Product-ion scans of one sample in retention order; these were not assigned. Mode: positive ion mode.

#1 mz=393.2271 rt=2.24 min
m/z  rel. int.
115.0796  38
149.0251  163
209.1239  27
217.0190  31
302.1869  66
311.1757  42
319.1896  51
375.3210  37
376.1568  28
376.2614  1000

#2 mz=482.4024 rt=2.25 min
m/z  rel. int.
89.0611  77
133.0853  97
177.1136  64
271.2618  29
283.0675  21
283.1751  202
283.2007  22
357.0605  27
465.3770  636
482.4004  1000

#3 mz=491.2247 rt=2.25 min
m/z  rel. int.
239.1549  292
321.0103  254
378.0898  696
379.0934  703
431.0688  294
434.1636  295
435.1645  1000
456.3337  202
474.3331  412
491.2237  744

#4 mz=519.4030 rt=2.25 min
m/z  rel. int.
195.0399  46
295.1960  130
301.2108  67
313.2117  58
433.1619  34
459.1898  317
475.1496  18
501.3884  46
517.7393  38
519.3979  1000

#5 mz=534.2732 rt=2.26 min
m/z  rel. int.
147.0252  20
245.0011  87
321.0363  95
377.0869  221
433.1562  1000
436.7528  46
489.2331  37
534.2720  599

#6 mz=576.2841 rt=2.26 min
m/z  rel. int.
88.0772  132
184.0710  66
319.2034  71
412.1669  70
433.1448  159
433.1626  246
433.1861  55
454.1851  123
489.2346  49
576.2820  1000

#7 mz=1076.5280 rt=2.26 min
m/z  rel. int.
433.1712  91
546.3448  34
588.3197  1000
588.3561  53
819.5756  83
820.5553  125
1015.5710  23

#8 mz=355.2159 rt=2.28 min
m/z  rel. int.
295.1936  1000
313.2055  134
355.2185  120

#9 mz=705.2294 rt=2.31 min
m/z  rel. int.
184.0742  89
217.0203  422
448.9799  48
448.9958  53
455.1327  228
511.1995  901
511.3326  40
664.3590  61
664.3847  113
705.2241  1000

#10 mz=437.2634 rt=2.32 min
m/z  rel. int.
59.0618  93
256.9686  23
295.1954  561
313.2096  110
336.2134  23
355.2094  68
355.2269  50
377.1971  1000
395.2100  97
437.2575  133

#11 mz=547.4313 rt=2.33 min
m/z  rel. int.
59.0625  142
146.9825  237
232.9872  106
342.3063  258
427.0174  372
487.0211  150
487.2995  126
488.2835  1000
489.2328  137
547.4270  606

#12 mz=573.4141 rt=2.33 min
m/z  rel. int.
195.0385  64
217.0201  41
256.9670  53
317.1892  67
453.1809  1000
471.1948  155
513.2190  79
513.3144  52
513.3333  63
573.4201  890

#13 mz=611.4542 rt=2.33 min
m/z  rel. int.
295.1951  1000
313.2032  149
355.2141  113
491.2500  25
551.4282  980
558.4536  28
569.4467  45
576.4567  26
594.4899  27
611.4501  247

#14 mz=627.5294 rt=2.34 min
m/z  rel. int.
59.0629  168
139.1186  5
195.0417  79
433.3177  85
567.4055  43
586.3792  33
592.4766  22
609.3837  22
610.4690  44
627.5290  1000

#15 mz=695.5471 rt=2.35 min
m/z  rel. int.
525.3624  91
573.4233  122
575.4269  114
575.4428  73
580.5338  417
581.4221  72
581.4470  80
635.4565  244
637.4904  629
695.5458  1000

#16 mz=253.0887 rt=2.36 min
m/z  rel. int.
59.0628  353
88.9365  24
114.9519  33
116.9683  738
134.9784  51
195.0361  1000
253.0891  128

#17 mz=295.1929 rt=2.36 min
m/z  rel. int.
56.9685  13
59.0631  11
110.9792  8
116.9674  70
134.9773  14
152.9872  9
195.0359  156
196.0377  44
237.0807  99
295.1953  1000

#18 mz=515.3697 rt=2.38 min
m/z  rel. int.
217.0357  218
247.1640  716
265.1776  1000
273.1772  658
291.1925  607
321.2033  399
321.2426  361
411.1632  932
429.1797  491
455.1841  443

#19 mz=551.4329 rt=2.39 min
m/z  rel. int.
59.0619  60
184.0703  216
295.1935  951
313.2091  230
357.2813  82
471.3791  63
489.2095  64
491.2247  425
509.2386  65
551.4337  1000

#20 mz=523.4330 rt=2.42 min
m/z  rel. int.
59.0622  128
184.0752  1000
231.1308  118
341.3067  311
403.2119  733
469.4170  281
487.4302  172
505.4318  658
506.3631  758
523.4318  741

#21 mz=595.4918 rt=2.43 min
m/z  rel. int.
391.3524  167
401.1887  852
405.3729  165
435.3434  222
535.1953  244
542.4713  149
559.4562  181
559.4788  412
560.4634  250
577.4790  1000

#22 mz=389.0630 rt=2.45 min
m/z  rel. int.
116.9678  317
134.9780  35
195.0367  1000
371.0560  178
389.0667  48

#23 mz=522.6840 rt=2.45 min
m/z  rel. int.
86.1007  118
104.1078  233
124.9997  98
184.0743  1000
195.0354  67
403.2056  96
504.3241  143
504.3493  143
504.3701  161
504.4261  143

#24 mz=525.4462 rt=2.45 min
m/z  rel. int.
86.0981  47
104.1080  230
105.1112  61
125.0001  71
184.0739  1000
185.0769  293
342.3098  71
448.2917  28
507.3635  531
523.6946  55

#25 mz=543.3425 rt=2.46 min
m/z  rel. int.
104.1079  138
341.3112  65
447.2251  33
483.2093  43
503.2529  46
506.2910  33
506.3210  34
506.3612  134
513.8047  46
543.3453  1000

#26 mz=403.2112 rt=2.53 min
m/z  rel. int.
195.0328  14
284.2737  22
321.2113  211
322.3252  6
339.2213  50
343.2032  175
345.0062  10
361.2019  10
362.2351  11
403.2135  1000

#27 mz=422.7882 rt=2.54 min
m/z  rel. int.
112.9911  34
184.0752  67
240.1046  35
321.2102  1000
322.2119  224
323.2269  90
339.2195  100
381.2360  85
381.2696  26
422.7920  218

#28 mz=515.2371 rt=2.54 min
m/z  rel. int.
146.8731  25
148.8892  33
232.9838  241
247.1714  23
250.9919  58
265.1812  31
273.1807  20
321.2115  31
455.1645  31
515.2386  1000

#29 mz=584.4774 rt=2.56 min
m/z  rel. int.
133.0869  54
177.1138  36
219.1741  1000
220.1774  766
301.2924  50
371.2239  87
525.3717  44
526.3754  310
549.4440  65
567.4500  372

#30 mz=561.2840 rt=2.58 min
m/z  rel. int.
59.0625  108
321.2117  26
321.2373  19
441.1600  59
479.1977  21
501.1805  37
501.2118  19
501.2759  37
543.4677  31
561.2855  1000

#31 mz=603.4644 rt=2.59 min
m/z  rel. int.
321.2105  1000
339.2202  113
603.4646  633

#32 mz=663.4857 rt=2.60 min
m/z  rel. int.
321.2108  960
322.2142  23
339.2219  130
381.2366  84
603.4615  1000
663.4825  91

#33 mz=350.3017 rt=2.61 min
m/z  rel. int.
91.0559  910
151.0959  782
247.0584  1000
333.1978  580
333.2983  581

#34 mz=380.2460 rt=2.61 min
m/z  rel. int.
185.0132  42
251.0452  54
320.2130  43
321.2130  1000
322.2136  43
330.8923  25
339.1830  41
339.2185  144
363.3493  26
380.2472  259

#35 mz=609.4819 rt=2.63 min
m/z  rel. int.
327.2263  1000
415.2073  584
489.2236  47
489.3292  51
549.1777  35
549.1970  63
549.3092  46
549.3561  35
551.3847  33
574.4534  45

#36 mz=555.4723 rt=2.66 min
m/z  rel. int.
59.0621  471
224.0614  231
267.9958  311
355.0705  493
356.0672  491
371.0982  439
372.1041  886
434.1524  224
495.2668  359
497.2783  1000

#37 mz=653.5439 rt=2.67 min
m/z  rel. int.
337.0216  42
393.0866  39
525.1779  173
581.2401  583
637.3039  1000
653.5407  112

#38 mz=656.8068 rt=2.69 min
m/z  rel. int.
527.1887  92
581.2380  248
582.2420  79
583.2463  454
584.2506  84
637.3030  584
639.3082  1000
640.3113  294
654.3315  78
656.8061  87

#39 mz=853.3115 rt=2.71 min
m/z  rel. int.
217.0179  296
659.2863  566
793.2366  13
853.3157  1000

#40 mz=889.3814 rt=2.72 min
m/z  rel. int.
59.0627  60
195.0363  289
253.0894  1000
695.3585  266
889.3861  249

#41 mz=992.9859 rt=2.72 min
m/z  rel. int.
525.1714  25
581.2390  223
637.3005  1000
654.3040  60
654.3380  103
659.2964  25
660.2919  25
695.3561  756
993.0001  79

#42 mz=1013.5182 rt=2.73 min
m/z  rel. int.
581.2368  147
637.3060  1000
638.3002  44
654.3367  138
659.2825  64
695.3454  66
736.4118  840
893.2685  137
974.9244  177
1013.5154  222

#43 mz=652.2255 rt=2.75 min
m/z  rel. int.
184.0749  1000
321.2201  213
322.2129  232
425.2031  104
592.4564  481
635.2816  166
635.3160  102
635.3853  134
635.5518  102
637.2952  268

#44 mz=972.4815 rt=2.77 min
m/z  rel. int.
525.1797  24
581.2387  159
637.3020  1000
638.3110  33
654.3279  228
972.4802  156

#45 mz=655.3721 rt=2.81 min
m/z  rel. int.
525.1786  28
526.1820  85
581.2404  67
582.2452  374
638.3068  1000

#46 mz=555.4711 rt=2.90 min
m/z  rel. int.
59.0631  224
224.0646  22
268.0023  28
282.0546  25
355.0684  43
356.0725  64
371.1027  45
372.1017  115
451.2140  23
555.4708  1000

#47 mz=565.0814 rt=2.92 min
m/z  rel. int.
116.9679  45
195.0359  320
268.9498  52
294.9977  20
310.9972  66
329.0060  132
353.0466  33
371.0536  1000
565.0815  105

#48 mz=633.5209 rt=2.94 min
m/z  rel. int.
59.0630  668
253.0932  114
333.1554  79
498.1448  211
515.2159  156
555.1385  81
571.1526  192
571.1808  137
616.1707  420
633.5239  1000

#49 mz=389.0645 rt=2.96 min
m/z  rel. int.
116.9686  292
134.9792  45
195.0361  1000
371.0534  211
389.0655  71

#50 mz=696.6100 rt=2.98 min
m/z  rel. int.
59.0621  138
100.1115  174
309.2788  157
356.2198  76
581.5402  323
595.2491  43
636.2573  95
636.4592  645
637.3358  63
696.6133  1000

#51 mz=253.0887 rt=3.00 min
m/z  rel. int.
59.0631  418
88.9382  25
116.9685  742
134.9782  62
152.9888  30
195.0363  1000
253.0899  101

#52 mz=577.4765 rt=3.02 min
m/z  rel. int.
116.9692  157
195.0370  323
379.1081  154
391.3499  163
517.3632  233
541.4564  215
545.4109  355
559.4813  340
559.5151  156
577.4764  1000

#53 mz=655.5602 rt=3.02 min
m/z  rel. int.
59.0624  109
526.1786  74
581.2452  55
582.2484  362
638.3049  1000
655.5569  876

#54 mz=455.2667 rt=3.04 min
m/z  rel. int.
232.9841  31
321.2091  1000
334.9763  43
335.0534  45
335.2255  314
339.2223  99
353.2486  46
395.0743  39
395.2453  268
455.2675  643

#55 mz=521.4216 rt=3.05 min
m/z  rel. int.
116.9694  212
195.0330  1000
349.3090  273
461.1761  157
468.3902  740
486.4135  201
503.3975  153
503.4265  215
504.2951  164
504.4283  164

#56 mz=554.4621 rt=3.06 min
m/z  rel. int.
207.0320  112
223.0634  251
266.9980  187
281.0510  238
327.1991  63
355.0699  707
371.0999  1000
537.1483  66
537.4354  398
554.4629  907

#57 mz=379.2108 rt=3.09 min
m/z  rel. int.
149.0222  220
172.9506  160
196.9428  352
214.9533  1000
214.9830  200
217.0184  190
257.0090  146
258.9446  284
258.9752  159
280.0993  461

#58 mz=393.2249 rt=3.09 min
m/z  rel. int.
59.0623  40
71.0854  32
116.9721  32
149.0206  271
195.0424  94
199.1207  21
209.1181  33
232.9831  115
302.1871  104
376.2565  1000

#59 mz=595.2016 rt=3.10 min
m/z  rel. int.
59.0636  317
401.1971  287
406.3836  181
524.4534  146
542.4688  195
559.4710  184
560.4717  570
577.4670  148
578.4846  445
595.1979  1000

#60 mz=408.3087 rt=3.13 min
m/z  rel. int.
149.0238  157
206.1497  113
221.1727  624
250.1780  1000
266.1708  295
362.3077  293
391.2822  131
391.3436  119
406.2937  195
408.3075  851

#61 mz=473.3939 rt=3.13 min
m/z  rel. int.
88.0769  385
116.9662  67
195.0360  554
201.0557  45
228.1997  64
237.0846  255
237.1190  49
244.1961  67
279.0938  294
473.3908  1000

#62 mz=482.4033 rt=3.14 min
m/z  rel. int.
89.0612  119
133.0844  187
177.1134  173
283.0398  141
283.1732  699
283.1937  203
299.0801  129
465.3654  230
465.3856  90
482.3973  1000

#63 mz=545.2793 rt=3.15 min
m/z  rel. int.
131.0246  42
165.0336  74
183.0419  217
229.0035  473
272.0627  63
379.1011  132
379.1232  37
435.1699  1000
483.0265  63
545.2806  364

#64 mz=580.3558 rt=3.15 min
m/z  rel. int.
116.9682  143
152.9913  29
195.0351  1000
524.3684  23

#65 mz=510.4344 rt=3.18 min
m/z  rel. int.
89.0621  50
104.1084  24
133.0891  78
184.0739  217
283.1723  98
293.2647  27
390.9771  115
433.3457  24
493.4130  646
510.4317  1000

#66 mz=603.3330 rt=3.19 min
m/z  rel. int.
59.0626  642
91.0577  355
240.0803  620
272.0517  223
323.2696  285
439.2041  215
451.1993  218
543.3440  271
545.1268  293
603.3327  1000

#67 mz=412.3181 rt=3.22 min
m/z  rel. int.
100.1136  148
107.0719  72
217.0176  1000
218.0207  984
232.9840  260
275.2581  443
293.0047  167
352.0458  129
352.3127  256
395.2875  65

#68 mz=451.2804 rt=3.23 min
m/z  rel. int.
59.0632  499
195.0336  117
217.0276  74
368.2930  110
369.2765  243
389.2595  240
389.2856  94
390.9669  189
391.2381  123
451.2817  1000

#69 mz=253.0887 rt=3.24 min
m/z  rel. int.
59.0632  337
88.9380  26
114.9519  25
116.9685  667
134.9788  53
152.9893  25
195.0366  1000
253.0908  110

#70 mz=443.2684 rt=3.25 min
m/z  rel. int.
309.2096  421
323.2254  1000
324.2273  34
327.2163  60
341.2380  132
383.2473  268
443.2694  363

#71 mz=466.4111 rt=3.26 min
m/z  rel. int.
323.2324  104
324.2297  203
342.2492  166
406.2317  1000
424.2263  119
424.2583  215
425.2691  191
431.2612  607
449.2821  270
449.3809  534

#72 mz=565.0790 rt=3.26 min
m/z  rel. int.
116.9730  40
195.0350  282
310.9963  133
311.0140  59
329.0045  147
329.0274  67
371.0562  1000
371.0891  43
464.2778  48
565.0726  140

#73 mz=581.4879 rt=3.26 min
m/z  rel. int.
59.0637  215
195.0350  239
253.1000  175
403.3524  132
505.3151  148
505.3246  247
521.2379  541
545.4894  154
563.5064  104
581.4919  1000

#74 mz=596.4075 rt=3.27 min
m/z  rel. int.
401.1922  62
402.1985  192
403.3568  98
405.3762  42
497.2688  42
543.4754  190
561.4894  1000
579.1655  38
579.4926  334
596.4081  192

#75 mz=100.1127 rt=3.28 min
m/z  rel. int.
53.0430  44
55.0568  1000
83.0875  790
100.1139  701

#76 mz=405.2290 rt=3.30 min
m/z  rel. int.
59.0641  16
95.0844  13
135.0793  10
195.0369  82
323.2242  118
341.2436  75
345.2151  135
364.1017  9
364.3050  17
405.2303  1000

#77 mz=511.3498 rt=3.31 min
m/z  rel. int.
59.0629  335
195.0503  10
217.0179  16
390.9704  112
406.2613  57
407.2675  14
457.3850  15
511.3552  1000

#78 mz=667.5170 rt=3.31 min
m/z  rel. int.
88.0757  13
309.2137  164
323.2261  428
324.2274  14
327.2155  27
341.2353  71
383.2497  77
607.4958  338
607.5407  40
667.5119  1000

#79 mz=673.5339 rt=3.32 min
m/z  rel. int.
253.0830  23
329.2429  1000
367.2827  150
389.2595  64
613.5097  35
673.5327  468

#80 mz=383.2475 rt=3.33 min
m/z  rel. int.
323.2254  1000
324.2346  26
341.2349  108
383.2517  144

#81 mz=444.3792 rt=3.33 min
m/z  rel. int.
59.0633  828
100.1133  40
309.2086  45
310.2114  76
323.2274  89
324.2290  384
342.2393  74
384.2510  130
384.2814  26
444.3808  1000

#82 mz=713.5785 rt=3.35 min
m/z  rel. int.
328.3177  781
367.2817  710
368.2871  1000
369.2853  946
427.0057  557
429.0175  648
519.2565  549
519.3897  770
653.5506  588
713.5734  931

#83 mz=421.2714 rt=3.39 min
m/z  rel. int.
113.0016  243
149.0217  103
169.0261  1000
195.0332  115
253.2474  78
256.9622  79
256.9986  272
262.9790  133
314.9984  175
338.9861  101

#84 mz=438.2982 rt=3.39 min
m/z  rel. int.
113.0002  137
169.0260  683
239.1460  66
421.2683  1000
421.3700  20
438.2941  128

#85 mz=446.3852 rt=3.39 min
m/z  rel. int.
59.0620  227
59.0725  41
60.0637  96
121.1079  78
165.0861  114
342.0021  164
405.2414  357
405.3061  464
429.2560  37
446.3810  1000

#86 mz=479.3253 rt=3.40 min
m/z  rel. int.
59.0626  418
116.9675  30
195.0361  47
209.9116  16
309.2325  10
314.9845  69
461.3816  72
479.3206  1000

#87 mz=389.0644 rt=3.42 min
m/z  rel. int.
116.9685  295
134.9781  39
152.9896  21
195.0362  1000
371.0547  189
389.0625  72

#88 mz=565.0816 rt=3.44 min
m/z  rel. int.
116.9674  40
195.0372  246
268.9476  39
310.9943  62
329.0087  129
353.0401  32
371.0550  1000
565.0852  95

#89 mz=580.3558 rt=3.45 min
m/z  rel. int.
100.1138  316
116.9678  131
184.0819  44
195.0360  1000
386.2417  73
459.9815  75
520.2344  50
545.4915  49
562.4927  233
580.3512  508

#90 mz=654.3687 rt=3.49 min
m/z  rel. int.
353.1855  73
525.2128  35
581.2723  165
637.3377  1000
654.3601  153

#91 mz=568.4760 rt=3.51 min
m/z  rel. int.
133.0856  51
279.2316  53
327.1983  51
508.2388  92
510.3575  57
515.4420  157
515.4654  102
533.4598  542
551.4589  447
568.4840  1000

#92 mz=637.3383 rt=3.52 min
m/z  rel. int.
89.0632  12
165.0326  24
297.1183  15
353.1916  78
525.1788  32
525.2196  26
581.2572  156
618.9976  19
628.9499  27
637.3384  1000

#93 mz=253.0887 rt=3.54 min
m/z  rel. int.
59.0632  405
88.9373  36
114.9525  30
116.9684  725
134.9799  54
152.9886  25
195.0363  1000
253.0894  121

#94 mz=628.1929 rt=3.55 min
m/z  rel. int.
223.0641  267
267.0008  260
281.0538  213
297.0804  115
341.0175  212
355.0706  1000
371.0995  842
429.0842  211
445.1188  237
628.1877  579

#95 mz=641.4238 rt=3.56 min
m/z  rel. int.
195.0344  173
219.1746  1000
253.0972  54
361.2376  92
371.0425  77
389.0547  86
447.3662  71
448.9796  41
521.2288  44
582.4074  70

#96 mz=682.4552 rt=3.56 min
m/z  rel. int.
59.0626  195
553.3317  145
600.7407  91
609.4066  112
619.1940  92
622.1342  123
622.2661  246
637.3221  94
665.4571  690
682.4451  1000

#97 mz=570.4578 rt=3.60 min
m/z  rel. int.
133.0868  64
177.1097  76
371.2256  336
499.4408  105
517.4625  91
535.4615  46
553.4201  59
553.4436  106
553.4751  47
570.4528  1000

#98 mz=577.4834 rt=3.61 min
m/z  rel. int.
195.0360  381
293.1965  153
391.3566  212
405.3661  302
517.2539  308
541.4651  149
542.4726  158
559.4695  1000
559.5185  177
560.2953  127

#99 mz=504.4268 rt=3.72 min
m/z  rel. int.
59.0619  44
165.0892  52
195.0363  101
323.2292  39
324.2329  38
384.2531  44
428.3657  1000
446.3770  359
469.3421  62
504.4207  207

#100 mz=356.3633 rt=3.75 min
m/z  rel. int.
59.0635  1000
161.0981  106
176.1205  37
249.1850  156
253.1487  34
296.2938  28
298.3044  95
339.3268  25
339.3462  39
356.3634  436

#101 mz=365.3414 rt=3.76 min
m/z  rel. int.
59.0619  288
109.1003  795
195.0343  767
200.9333  150
203.0563  429
244.9256  339
244.9455  174
244.9886  165
305.0986  332
365.3466  1000

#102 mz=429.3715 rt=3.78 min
m/z  rel. int.
59.0636  168
116.9689  181
165.0922  450
195.0361  637
235.0815  145
268.2619  177
371.0580  1000
383.3268  849
383.3492  296
412.4055  115

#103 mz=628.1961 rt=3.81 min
m/z  rel. int.
207.0316  85
223.0645  223
266.9987  177
281.0491  178
341.0192  263
355.0702  838
371.1000  1000
429.0878  131
445.1210  249
628.1877  455

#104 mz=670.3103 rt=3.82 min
m/z  rel. int.
541.1584  83
597.2181  224
597.2542  37
653.2792  1000
653.3671  44
670.3115  180

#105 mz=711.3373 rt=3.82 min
m/z  rel. int.
59.0632  103
100.1104  27
426.3108  73
517.3307  40
537.0172  31
538.0151  31
649.2148  45
651.3742  23
653.3315  23
711.3268  1000

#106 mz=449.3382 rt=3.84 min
m/z  rel. int.
59.0628  1000
116.9705  45
195.0364  54
238.9455  41
301.0015  65
368.3620  80
386.3502  37
386.9698  82
414.3314  76
449.3381  856

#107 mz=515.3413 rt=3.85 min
m/z  rel. int.
59.0621  149
195.0372  89
201.1251  72
237.0802  177
239.0046  20
337.2479  117
452.3909  81
455.0159  227
498.3557  29
515.3374  1000

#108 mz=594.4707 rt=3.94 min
m/z  rel. int.
100.1134  110
259.0653  30
279.2324  244
405.3651  40
523.4515  40
541.4542  43
559.4679  188
559.4969  34
577.4780  210
594.4694  1000

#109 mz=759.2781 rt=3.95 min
m/z  rel. int.
59.0603  89
59.0686  108
184.0710  785
281.0600  170
341.0166  146
371.0555  1000
565.0679  181
565.0984  121
645.2317  86
741.5186  161

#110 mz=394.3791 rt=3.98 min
m/z  rel. int.
59.0626  1000
133.0853  72
149.0228  81
195.1221  260
232.9810  346
250.9895  69
293.0033  352
377.2640  355
377.3261  168
394.3766  525

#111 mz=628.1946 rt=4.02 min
m/z  rel. int.
223.0639  243
266.9994  179
281.0522  185
341.0183  174
355.0698  901
371.0997  1000
429.0881  157
445.1202  290
593.1575  77
628.1942  503

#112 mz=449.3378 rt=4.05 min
m/z  rel. int.
59.0631  987
195.0360  75
238.9490  24
286.1789  20
346.9307  22
417.3384  32
431.3583  25
431.3759  25
449.3401  1000

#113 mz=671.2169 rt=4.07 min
m/z  rel. int.
59.0632  236
184.0716  92
477.3080  92
550.9534  56
556.4269  42
611.2067  59
627.0475  60
653.3498  61
654.2628  61
671.2131  1000

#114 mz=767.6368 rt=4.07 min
m/z  rel. int.
117.0919  50
175.1329  100
233.1735  74
291.2155  34
349.2615  28
483.3529  1000
750.6010  235
767.6313  491

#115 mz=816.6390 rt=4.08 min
m/z  rel. int.
89.0593  9
133.0881  14
184.0750  68
385.3724  14
676.4389  13
798.5359  14
798.5718  31
799.6017  102
799.6444  12
816.6401  1000

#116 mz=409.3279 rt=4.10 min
m/z  rel. int.
71.0887  16
149.0234  239
150.0265  143
167.0359  52
168.0352  12
349.0571  13
380.0197  18
392.2898  150
392.3387  20
409.3275  1000

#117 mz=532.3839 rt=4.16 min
m/z  rel. int.
195.0416  155
313.2758  370
347.1416  119
403.1998  137
435.3620  241
459.2722  229
497.3806  543
515.3166  456
515.3493  136
532.3881  1000

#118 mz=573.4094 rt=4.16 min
m/z  rel. int.
59.0646  112
116.9707  27
195.0331  257
389.1375  29
390.8881  49
411.0646  30
513.3543  145
517.1971  45
520.4551  34
573.4076  1000

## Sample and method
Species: Homo sapiens
Run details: clinical group: treatment-resistant depression; time: baseline before first ECT; method: QTOF positive mode; material: blood plasma; treatment: electroconvulsive therapy
Dataset: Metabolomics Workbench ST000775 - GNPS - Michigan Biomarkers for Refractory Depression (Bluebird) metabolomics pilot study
